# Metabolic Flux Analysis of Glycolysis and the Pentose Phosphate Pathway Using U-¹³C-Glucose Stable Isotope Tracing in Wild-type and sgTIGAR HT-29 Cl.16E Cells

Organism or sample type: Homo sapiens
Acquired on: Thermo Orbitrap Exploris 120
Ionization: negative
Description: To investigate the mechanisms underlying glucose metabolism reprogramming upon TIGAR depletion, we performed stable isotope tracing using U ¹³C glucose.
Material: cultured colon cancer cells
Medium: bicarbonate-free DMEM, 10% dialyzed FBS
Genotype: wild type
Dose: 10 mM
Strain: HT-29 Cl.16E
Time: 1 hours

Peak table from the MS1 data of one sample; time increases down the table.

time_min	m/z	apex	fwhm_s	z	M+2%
1.01	143.9915	3.8e5	2	-	-
1.05	139.0765	4.8e5	1	-	-
1.05	112.0517	3.6e5	8	-	-
1.06	168.9894	8.3e5	2	-	-
1.06	143.9915	3.4e5	3	-	-
1.07	158.0823	2.0e5	11	-	-
1.07	438.0265	5.8e5	10	1	6
1.07	376.0343	2.1e5	10	-	-
1.08	116.9286	8.4e5	14	-	-
1.08	355.0447	3.4e5	10	-	-
1.08	134.8947	2.6e5	17	-	-
1.09	287.0513	3.7e5	5	-	-
1.09	375.0308	9.5e5	11	-	-
1.09	290.0258	2.9e5	5	-	-
1.09	205.0482	1.9e5	6	-	-
1.09	139.0765	1.0e6	3	1	-
1.09	268.0439	7.1e5	5	1	-
1.09	457.0340	3.1e5	10	-	-
1.10	112.9856	2.2e5	11	-	-
1.11	73.0295	3.2e5	8	-	-
1.12	168.9894	8.5e5	8	-	-
1.14	460.0085	1.9e5	11	-	-
1.17	73.0295	2.8e5	2	-	-
1.19	143.9914	3.6e5	2	-	-
1.19	134.0473	8.0e5	2	-	-
1.19	119.9470	3.2e5	12	-	-
1.19	112.9856	2.0e5	8	-	-
1.20	112.0517	3.2e5	5	-	-
1.21	85.0043	3.3e5	7	-	-
1.21	143.9915	3.5e5	1	-	-
1.22	73.0295	3.0e5	4	-	-
1.23	134.0473	9.1e5	5	1	-
1.23	82.9541	2.4e5	2	-	-
1.25	266.0895	3.5e5	7	1	-
1.26	168.9894	8.0e5	6	-	-
1.28	143.9915	4.1e5	2	-	-
1.28	73.0295	3.0e5	8	1	-
1.30	112.0517	3.1e5	3	1	-
1.30	85.0043	3.3e5	1	-	-
1.31	522.2838	3.6e5	58	1	-
1.31	168.9894	7.5e5	2	-	-
1.32	143.9915	3.8e5	2	-	-
1.32	85.0043	3.4e5	1	-	-
1.34	143.9915	4.2e5	3	-	-
1.34	211.8826	3.7e5	2	-	-
1.34	85.0043	2.9e5	8	-	-
1.35	112.0517	3.1e5	3	-	-
1.37	168.9894	7.4e5	3	-	-
1.39	112.0517	3.0e5	3	-	-
1.40	243.0623	1.5e6	5	1	2
1.40	143.9915	4.1e5	4	-	-
1.40	73.0295	2.9e5	2	-	-
1.40	200.0564	2.4e5	2	-	-
1.40	306.0580	2.2e5	5	1	-
1.40	279.0390	2.8e5	5	-	-
1.42	168.9894	7.5e5	1	-	-
1.44	223.0202	2.3e5	41	-	-
1.45	305.0231	3.1e5	28	-	-
1.45	112.0517	1.5e6	2	-	-
1.45	116.9286	7.9e5	16	-	-
1.45	597.3046	4.8e5	50	1	-
1.45	154.9474	2.9e5	27	-	-
1.46	203.0326	2.4e5	4	1	-
1.46	190.0370	2.3e5	4	1	-
1.46	121.0295	1.8e6	3	1	-
1.46	83.0251	4.9e5	1	-	-
1.46	73.0295	2.6e5	4	-	-
1.47	172.9579	2.1e5	22	-	-
1.47	71.0139	2.3e5	2	-	-
1.48	143.9915	3.4e5	1	-	-
1.48	110.9758	2.1e5	3	-	-
1.48	168.9894	6.9e5	4	-	-
1.49	83.0251	1.1e6	2	1	-
1.49	190.0371	2.7e5	6	-	-
1.49	143.9914	3.8e5	1	-	-
1.51	168.9894	7.5e5	2	-	-
1.51	85.0043	3.1e5	2	-	-
1.53	192.0666	3.9e5	8	1	-
1.53	112.9856	2.4e5	16	-	-
1.53	183.0644	1.9e5	1	-	-
1.53	143.9915	4.1e5	3	-	-
1.53	135.0663	2.2e5	4	-	-
1.54	168.9894	7.4e5	3	-	-
1.54	101.0608	1.8e6	4	1	-
1.54	195.0874	8.7e5	4	1	-
1.54	234.9915	3.6e5	4	-	-
1.54	183.0638	2.6e5	1	1	-
1.54	73.0295	2.6e5	5	-	-
1.55	209.0456	3.3e5	4	1	-
1.56	143.9915	4.3e5	2	-	-
1.56	101.0608	1.9e6	3	-	-
1.57	171.8854	4.1e5	1	-	-
1.57	217.8782	2.5e5	1	-	-
1.57	161.9136	7.6e5	1	-	-
1.57	112.0517	4.2e5	7	-	-
1.57	115.0037	2.0e5	4	-	-
1.58	732.0390	1.0e6	5	-	-
1.58	197.9064	8.8e5	1	-	-
1.58	417.8726	5.0e5	4	-	-
1.58	562.0838	4.5e5	4	-	-
1.58	134.0473	2.5e5	22	-	-
1.58	71.0139	2.4e5	3	-	-
1.59	168.9894	1.0e6	2	-	-
1.59	241.8990	8.6e5	4	-	-
1.59	832.9907	6.5e5	5	1	-
1.59	134.8947	5.6e5	2	-	-
1.59	748.0129	5.6e5	5	-	-
1.59	892.2240	4.5e5	4	1	-
1.59	917.9679	4.4e5	4	-	-
1.59	807.2468	3.9e5	4	1	-
1.59	757.7829	3.5e5	4	-	-
1.59	977.2011	3.3e5	4	1	-
1.59	307.1511	3.0e5	4	-	-
1.59	908.1977	2.4e5	4	-	-
1.59	993.1753	1.9e5	4	-	-
1.59	647.0613	1.1e6	4	-	-
1.59	106.9185	8.5e5	3	-	-
1.59	115.9207	8.3e5	3	-	-
1.59	817.0166	8.1e5	4	1	9
1.59	240.9021	6.5e5	4	-	-
1.59	149.9131	3.8e5	4	-	-
1.59	986.9713	3.5e5	4	-	-
1.59	370.1466	2.9e5	4	1	-
1.59	578.0578	2.3e5	4	-	-
1.60	213.9165	5.4e5	4	-	-
1.60	246.9015	3.6e5	4	-	-
1.60	247.8984	3.5e5	4	-	-
1.60	722.2689	2.5e5	4	-	-
1.60	202.0788	1.1e6	4	1	-
1.60	195.9060	9.1e5	2	-	-
1.60	134.8947	6.0e5	2	-	-
1.60	656.8315	5.6e5	4	-	-
1.60	120.0316	2.4e5	20	-	-
1.60	332.8951	2.3e5	4	-	-
1.60	401.8986	1.5e6	4	-	-
1.60	225.9266	1.0e6	4	-	-
1.60	316.9211	8.8e5	4	-	-
1.60	203.0866	6.3e5	4	-	-
1.60	901.9941	5.5e5	4	1	-
1.60	663.0354	5.1e5	4	-	-
1.60	136.8917	2.1e5	3	-	-
1.60	518.8241	2.0e5	3	-	-
1.61	231.9435	1.8e6	5	-	-
1.61	245.9031	8.4e5	4	-	-
1.61	246.8951	8.0e5	4	-	-
1.61	199.9017	5.3e5	4	-	-
1.61	587.8278	5.2e5	4	-	-
1.61	162.9138	3.4e5	3	-	-
1.62	168.9893	7.3e5	1	-	-
1.62	502.8502	6.3e5	4	-	-
1.62	688.7791	2.0e5	5	-	-
1.62	334.9780	1.3e6	2	1	46
1.62	486.8762	1.0e6	4	-	-
1.62	571.8538	8.6e5	4	-	-
1.62	672.8054	4.4e5	4	-	-
1.62	741.8090	3.3e5	4	-	-
1.62	1002.9453	2.7e5	4	-	-
1.62	74.0248	2.4e5	9	-	-
1.62	842.7603	2.3e5	4	-	-
1.63	826.7865	2.2e5	3	-	-
1.63	73.0295	3.5e5	5	-	-
1.64	168.9894	8.7e5	2	-	-
1.64	335.9758	2.3e5	2	-	-
1.64	171.8853	5.3e5	1	-	-
1.64	217.8782	3.4e5	1	-	-
1.65	101.0608	1.3e6	2	-	-
1.65	143.9915	3.6e5	2	-	-
1.66	201.0255	5.4e5	44	-	-
1.67	153.0670	5.9e5	3	1	6
1.67	158.0823	3.8e5	5	1	-
1.68	143.9915	3.8e5	2	-	-
1.68	119.9470	2.3e5	2	-	-
1.68	238.0446	6.2e5	5	1	6
1.68	85.0295	3.6e5	2	1	-
1.68	129.0194	2.6e5	3	-	-
1.69	235.0700	5.2e5	5	1	-
1.70	168.9894	6.4e5	8	-	-
1.72	85.0043	3.6e5	6	-	-
1.73	143.9915	4.3e5	3	1	-
1.73	119.9470	2.6e5	3	-	-
1.75	116.9286	5.4e5	14	-	-
1.76	112.0517	3.2e5	5	-	-
1.77	119.9470	2.6e5	24	-	-
1.78	178.0510	5.7e5	5	-	-
1.78	85.0043	3.2e5	3	-	-
1.79	143.9915	4.9e5	3	-	-
1.79	73.0295	2.0e5	2	-	-
1.80	112.0517	3.0e5	2	-	-
1.81	143.9915	5.0e5	1	-	-
1.83	143.9915	5.1e5	3	-	-
1.83	112.0517	3.1e5	2	-	-
1.83	85.0043	2.9e5	2	-	-
1.85	136.0074	5.2e5	5	1	5
1.85	247.9959	2.3e5	4	-	-
1.85	168.9894	5.5e5	2	-	-
1.85	73.0295	2.0e5	4	-	-
1.86	163.0183	6.7e5	4	-	-
1.86	143.9915	4.7e5	1	-	-
1.86	112.0517	3.6e5	1	-	-
1.86	108.0204	3.5e5	3	1	-
